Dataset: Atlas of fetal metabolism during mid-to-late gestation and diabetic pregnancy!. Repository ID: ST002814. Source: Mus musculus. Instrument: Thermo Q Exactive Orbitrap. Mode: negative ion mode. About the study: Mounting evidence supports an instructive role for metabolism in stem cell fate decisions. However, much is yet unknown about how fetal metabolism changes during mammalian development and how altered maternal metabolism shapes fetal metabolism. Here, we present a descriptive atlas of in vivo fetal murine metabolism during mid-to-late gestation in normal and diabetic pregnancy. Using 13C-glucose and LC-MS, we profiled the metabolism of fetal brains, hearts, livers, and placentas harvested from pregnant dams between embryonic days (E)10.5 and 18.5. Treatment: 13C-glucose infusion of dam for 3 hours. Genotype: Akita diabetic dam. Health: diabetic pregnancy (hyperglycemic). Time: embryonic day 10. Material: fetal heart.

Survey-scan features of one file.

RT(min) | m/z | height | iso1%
18.82 | 212.956 | 8.0e5 | -
18.82 | 410.832 | 6.6e5 | -
18.82 | 388.850 | 6.5e5 | -
18.82 | 554.751 | 6.3e5 | -
18.88 | 220.886 | 7.1e6 | 2
18.88 | 260.878 | 5.7e6 | 2
18.88 | 72.968 | 3.2e6 | -
18.88 | 156.950 | 2.3e6 | -
18.88 | 448.787 | 1.2e6 | -
18.88 | 95.984 | 1.1e6 | -
18.88 | 342.824 | 1.1e6 | -
18.88 | 382.816 | 8.8e5 | -
18.88 | 276.852 | 6.0e5 | -
18.93 | 116.958 | 1.3e7 | 1
18.93 | 139.974 | 1.3e6 | -
18.93 | 154.914 | 1.0e6 | -
18.98 | 198.904 | 1.7e6 | -
19.20 | 100.984 | 2.1e7 | -
19.49 | 72.968 | 1.8e6 | -
20.21 | 166.053 | 1.1e6 | -
20.62 | 228.930 | 5.3e5 | -
20.74 | 166.053 | 1.2e6 | -
20.92 | 188.938 | 5.6e5 | 3
21.21 | 166.053 | 1.3e6 | -
21.21 | 94.991 | 5.6e5 | -
21.63 | 166.053 | 1.4e6 | -
21.74 | 94.991 | 5.8e5 | -
22.33 | 94.991 | 5.9e5 | -
22.45 | 166.053 | 1.6e6 | -
22.84 | 283.263 | 1.4e6 | 20
23.00 | 94.979 | 1.0e6 | -
23.89 | 135.943 | 9.6e5 | -
23.95 | 166.053 | 2.7e6 | -
25.92 | 121.028 | 6.9e5 | -
26.22 | 166.053 | 3.4e6 | -
26.69 | 121.028 | 6.6e5 | -
